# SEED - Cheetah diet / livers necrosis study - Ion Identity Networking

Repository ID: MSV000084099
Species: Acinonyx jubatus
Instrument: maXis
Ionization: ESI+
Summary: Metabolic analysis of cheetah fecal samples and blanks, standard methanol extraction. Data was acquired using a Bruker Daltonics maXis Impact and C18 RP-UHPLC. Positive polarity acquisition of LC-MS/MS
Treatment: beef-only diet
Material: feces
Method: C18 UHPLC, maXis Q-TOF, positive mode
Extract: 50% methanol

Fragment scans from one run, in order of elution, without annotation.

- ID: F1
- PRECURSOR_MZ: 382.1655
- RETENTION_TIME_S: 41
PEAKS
84.9607/9
138.0228/8
140.0685/6
156.0329/8
174.0445/6
184.0282/96
185.0304/6
202.0388/100
203.0419/7
220.0491/37
283.0965/16
301.1045/5

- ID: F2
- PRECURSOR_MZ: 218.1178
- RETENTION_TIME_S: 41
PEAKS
86.0979/7
100.0760/5
122.0584/100
128.0541/10
130.0611/4
132.0450/10
137.0598/44
138.0219/17
146.0641/25
156.0113/10
156.0340/28
158.0590/10
172.0066/5
174.0186/6
174.0440/19
175.0858/9
192.0542/5

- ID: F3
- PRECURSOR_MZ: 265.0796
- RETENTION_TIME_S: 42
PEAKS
100.0783/12
103.0577/5
110.0732/5
120.0806/100
121.0846/6
129.1006/24
137.0572/6
166.0850/33
167.0918/5

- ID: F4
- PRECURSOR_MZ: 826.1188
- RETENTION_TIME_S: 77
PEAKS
188.0710/26
189.0728/5
205.0976/13
622.0287/100
623.0358/17

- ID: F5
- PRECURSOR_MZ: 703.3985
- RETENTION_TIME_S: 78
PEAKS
147.1135/9
159.0780/9
185.1659/18
201.1204/4
213.1597/17
262.1396/21
282.1773/5
297.1557/4
300.1940/10
329.1836/5
333.1831/8
345.1450/10
371.2325/5
404.2138/4
405.2081/4
491.2476/22
492.2464/6
604.3376/6
644.0084/15
703.4000/100

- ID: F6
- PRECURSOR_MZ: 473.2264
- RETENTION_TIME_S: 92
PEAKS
116.0718/12
155.0823/6
159.0752/10
195.0765/49
196.0838/10
223.0724/100
224.0774/15
232.1447/7
294.1464/16
322.1395/6

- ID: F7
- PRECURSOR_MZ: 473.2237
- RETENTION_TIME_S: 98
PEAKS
116.0702/21
144.0796/12
166.0433/5
195.0763/69
196.0783/15
213.0870/8
223.0712/100
224.0710/17
294.1476/13
322.1373/6

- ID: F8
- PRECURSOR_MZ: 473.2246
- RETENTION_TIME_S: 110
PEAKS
116.0693/15
195.0765/66
196.0796/5
223.0719/100
224.0736/14
294.1450/10
322.1380/8

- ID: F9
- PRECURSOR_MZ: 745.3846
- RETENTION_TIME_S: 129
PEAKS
122.0578/10
123.0587/5
129.0529/6
175.1185/14
329.1527/6
402.9609/7
488.2776/6
622.0312/6
644.0075/31
645.0128/9
745.3852/100

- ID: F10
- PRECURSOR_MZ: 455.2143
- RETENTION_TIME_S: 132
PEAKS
116.0705/14
195.0763/68
196.0785/8
223.0712/100
224.0736/13
294.1437/10
322.1377/7

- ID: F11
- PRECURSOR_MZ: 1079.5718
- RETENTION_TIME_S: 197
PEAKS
185.1627/1
213.1615/2
304.1510/1
316.1720/1
317.2190/5
327.2060/2
396.2246/1
414.2354/2
432.2432/4
519.2801/5
551.2080/1
666.3417/2
753.3772/1
753.4081/1
754.3753/1
755.3809/1
763.3451/2
820.3784/1
821.3909/1
867.4060/1
916.4326/1
917.4705/1
933.4633/1
1062.5552/1
1077.5168/1
1079.5731/100

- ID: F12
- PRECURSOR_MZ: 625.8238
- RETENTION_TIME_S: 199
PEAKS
173.1283/30
201.1231/18
270.1449/5
429.2123/6
446.2346/13
447.2390/4
477.9916/5
540.0078/11
541.0064/8
545.3063/4
622.0289/47
623.0316/100
624.0335/20

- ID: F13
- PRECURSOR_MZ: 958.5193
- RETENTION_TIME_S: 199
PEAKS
173.0905/12
189.0857/13
230.1135/32
286.1410/20
286.1780/10
299.1718/16
301.1507/33
343.1995/16
357.1762/40
370.2101/14
371.1926/20
388.2175/16
400.2225/19
442.2703/19
454.2338/10
470.2619/32
471.2654/11
485.2708/11
489.2689/21
553.3012/14
554.3088/12
571.3123/31
584.3443/15
600.2969/19
671.3381/18
681.3561/26
682.3555/12
699.3685/44
700.3719/16
752.3942/25
770.4044/100
771.4052/38
772.4026/15
869.4724/75
870.4863/29
958.5188/64

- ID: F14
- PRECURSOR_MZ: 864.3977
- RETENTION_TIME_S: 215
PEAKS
70.0658/11
86.0955/11
120.0812/28
170.0941/11
173.0935/19
188.1043/24
189.0902/19
198.0871/14
216.0995/28
234.1474/14
235.1049/15
263.1034/17
320.1238/20
328.1265/13
343.1987/16
345.1472/17
346.1420/13
353.1843/29
371.1936/20
405.2106/27
406.2088/10
490.2488/100
491.2517/23
518.1887/41
519.1911/17
536.2446/50
649.3314/11
720.3702/10
728.3587/13
729.3692/11
746.3801/13
835.4160/10
855.3942/31
855.8882/27
856.3969/23
864.3948/59

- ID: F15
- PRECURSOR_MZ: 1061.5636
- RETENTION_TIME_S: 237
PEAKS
120.0801/5
129.0628/4
129.1017/5
189.0889/10
193.1015/6
229.1566/4
230.1143/5
259.1068/5
279.1648/6
355.1642/4
422.1734/6
430.1902/8
526.3218/4
799.3774/6
1061.5653/100

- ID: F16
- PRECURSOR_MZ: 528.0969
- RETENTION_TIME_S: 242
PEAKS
255.0651/21
274.0396/41
277.0475/100
278.0483/8
283.0447/31
311.0215/6
329.0345/7

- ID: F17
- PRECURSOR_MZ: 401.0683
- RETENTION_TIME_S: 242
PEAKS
199.0753/6
227.0749/5
255.0657/100
256.0677/14
274.0374/34
283.0419/24
293.0117/19
311.0225/30
312.0255/5
329.0339/42
330.0352/6
347.0412/5

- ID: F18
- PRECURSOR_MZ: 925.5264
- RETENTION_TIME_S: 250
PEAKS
129.1024/5
173.0911/3
189.0864/4
230.1142/4
239.1731/2
285.1522/4
300.1714/3
342.1720/2
343.1889/3
356.2185/3
367.2001/3
372.2025/5
373.2075/4
441.2480/4
443.2416/3
455.2523/3
470.2733/2
526.3357/2
537.2982/3
542.3185/3
641.3712/3
696.3530/2
713.3876/3
740.4511/2
795.4138/3
826.4525/3
827.4540/3
880.5103/4
897.5193/3
898.5514/4
907.4973/2
908.5109/5
909.5125/3
922.0102/44
923.0159/10
925.5246/100

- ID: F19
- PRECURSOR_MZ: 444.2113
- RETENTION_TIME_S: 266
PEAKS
135.1145/8
140.0688/5
199.1474/5
225.1662/5
304.1295/5
369.2461/5
414.1870/7
426.2030/11
444.2097/100

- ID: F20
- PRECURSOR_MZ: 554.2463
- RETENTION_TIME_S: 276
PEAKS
337.2553/3
413.2664/3
498.3932/2
500.2233/2
507.2910/2
515.3882/2
518.2213/6
520.2781/2
521.2715/2
536.2352/12
537.2371/8
538.2844/2
551.4059/2
552.3380/2
554.2449/100

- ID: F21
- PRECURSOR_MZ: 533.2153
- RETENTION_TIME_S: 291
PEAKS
142.9386/100
144.9332/5
187.1512/4
241.0997/7
355.2589/7
357.2808/4
413.2675/30
414.2757/10
415.2148/4
417.2378/10
418.2429/6
431.2738/5
436.2518/4
463.2322/4
531.1981/4
533.2139/5

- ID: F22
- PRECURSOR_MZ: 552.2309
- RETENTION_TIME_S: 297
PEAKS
107.0869/5
147.1169/7
243.2106/6
319.1574/4
393.2091/13
395.2262/82
396.2294/14
411.2218/19
413.2369/100
414.2393/26
429.2286/9
431.2463/32
432.2483/8
491.1827/4
493.1924/78
494.1951/21
495.1973/9
509.1868/9
511.2039/65
512.2106/23
513.2015/7

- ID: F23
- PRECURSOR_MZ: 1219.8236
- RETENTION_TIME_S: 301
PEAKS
271.1700/5
335.2384/12
336.2402/5
353.2483/79
354.2514/17
371.2592/45
372.2622/14
389.2696/100
390.2733/26
407.2797/78
408.2838/21
813.5529/21
814.5542/12

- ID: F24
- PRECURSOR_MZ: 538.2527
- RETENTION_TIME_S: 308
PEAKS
445.2307/4
502.2313/13
504.2359/5
520.2459/31
521.2443/9
538.2504/100

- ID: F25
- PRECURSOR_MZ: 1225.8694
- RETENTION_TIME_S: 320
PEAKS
355.2632/84
356.2683/15
357.2773/5
373.2734/100
374.2774/26
391.2837/8
799.5693/5
800.5733/6
817.5891/15
818.5883/13
819.5943/6

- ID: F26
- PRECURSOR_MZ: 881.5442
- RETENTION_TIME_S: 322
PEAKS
245.1543/5
337.2501/5
339.2718/4
355.2637/100
356.2676/22
357.2795/57
358.2851/15
373.2734/61
374.2746/18
391.2827/8
397.2703/6

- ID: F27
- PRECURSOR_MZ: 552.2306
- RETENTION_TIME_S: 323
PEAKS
120.0809/39
166.0858/65
180.1035/7
182.0815/10
199.1454/8
209.1363/18
211.1433/10
213.1619/8
227.1460/14
307.2400/13
317.2270/32
318.2271/10
335.2375/100
336.2399/17
353.2488/40
354.2505/8
371.2616/16
395.2265/32
413.2382/46
414.2474/8
431.2481/11
432.2504/8
449.2571/12
472.3236/7
490.3311/11
493.1937/25
494.1971/7
500.3152/18
511.2037/38
512.2042/14
513.2029/8
518.3239/22
529.2161/31
530.2194/10
536.3415/22
537.3317/8

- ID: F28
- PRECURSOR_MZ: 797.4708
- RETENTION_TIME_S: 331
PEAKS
95.0867/8
119.0865/8
127.0399/8
141.0204/31
145.0504/11
147.1186/12
149.1312/9
159.0307/20
163.0614/19
163.1488/14
175.1494/12
177.1672/10
189.1673/11
201.1661/8
203.1808/27
207.1805/9
215.1816/10
217.1936/15
221.1907/17
227.1786/10
233.1882/19
247.2131/8
257.2259/8
311.2757/8
315.2711/10
355.2715/15
356.2697/8
371.2615/14
373.2710/13
383.3371/12
405.3563/20
423.3651/100
424.3658/30
441.3730/60
442.3763/21
599.3949/12

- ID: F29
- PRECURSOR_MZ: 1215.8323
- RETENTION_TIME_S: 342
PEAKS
431.2515/6
805.5329/6
806.5317/4
821.5261/4
823.5398/100
824.5439/50
825.5464/18
841.5495/25
842.5563/13
1215.8315/9

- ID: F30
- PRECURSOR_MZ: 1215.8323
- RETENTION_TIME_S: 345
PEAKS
435.2508/10
819.5078/29
820.5117/28
821.5230/100
822.5267/47
823.5353/39
824.5435/18
825.5349/12
826.5306/4

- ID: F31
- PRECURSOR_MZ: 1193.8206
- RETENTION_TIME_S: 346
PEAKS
413.2668/100
414.2702/26
415.2736/4
803.5429/14
804.5468/8

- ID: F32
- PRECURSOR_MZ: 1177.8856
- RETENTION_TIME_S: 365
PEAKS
339.2689/12
357.2794/100
358.2827/52
359.2857/7
375.2896/35
376.2930/9
767.5819/6
785.5925/28
786.5958/16
787.5995/4

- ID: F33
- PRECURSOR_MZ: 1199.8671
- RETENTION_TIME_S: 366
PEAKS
415.2825/100
416.2860/27
417.2886/4
433.2930/14
807.5738/18
808.5773/10

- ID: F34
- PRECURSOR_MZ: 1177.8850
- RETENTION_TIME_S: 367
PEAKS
339.2689/7
357.2796/100
358.2827/29
375.2897/19
376.2933/5
785.5921/13
786.5957/7

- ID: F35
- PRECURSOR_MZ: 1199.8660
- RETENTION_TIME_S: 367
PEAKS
413.2664/21
414.2697/6
415.2823/100
416.2859/27
417.2887/4
433.2928/13
807.5739/17
808.5773/8

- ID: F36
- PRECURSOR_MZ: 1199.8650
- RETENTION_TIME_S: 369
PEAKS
413.2659/27
414.2697/9
415.2820/100
416.2860/24
433.2906/11
807.5737/8
808.5721/7

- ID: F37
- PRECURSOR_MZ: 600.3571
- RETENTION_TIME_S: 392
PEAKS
559.3316/23
560.3312/11
577.3424/100
578.3473/32
579.3464/5
595.3529/35
596.3540/13

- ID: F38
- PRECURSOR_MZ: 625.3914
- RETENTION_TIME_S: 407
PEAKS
477.9907/6
540.0042/12
622.0286/100
623.0318/29
625.3921/8

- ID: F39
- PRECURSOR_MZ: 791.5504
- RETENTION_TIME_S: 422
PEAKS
397.2439/10
415.2552/37
416.2570/18
433.2649/51
434.2674/14
451.2746/100
452.2734/27
453.2789/5
791.5458/51

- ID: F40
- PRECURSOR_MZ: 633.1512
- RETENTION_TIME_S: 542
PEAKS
223.0634/6
224.0668/2
225.0611/4
227.0422/2
268.9948/2
281.0500/3
283.0491/3
283.2651/3
285.0070/3
287.0089/2
299.0660/4
300.0602/2
355.0718/6
356.0750/4
357.0689/8
358.0693/5
361.0283/4
371.1002/4
372.0951/2
373.0860/4
374.0979/2
375.0815/3
431.0861/1
432.0838/1
633.1503/100
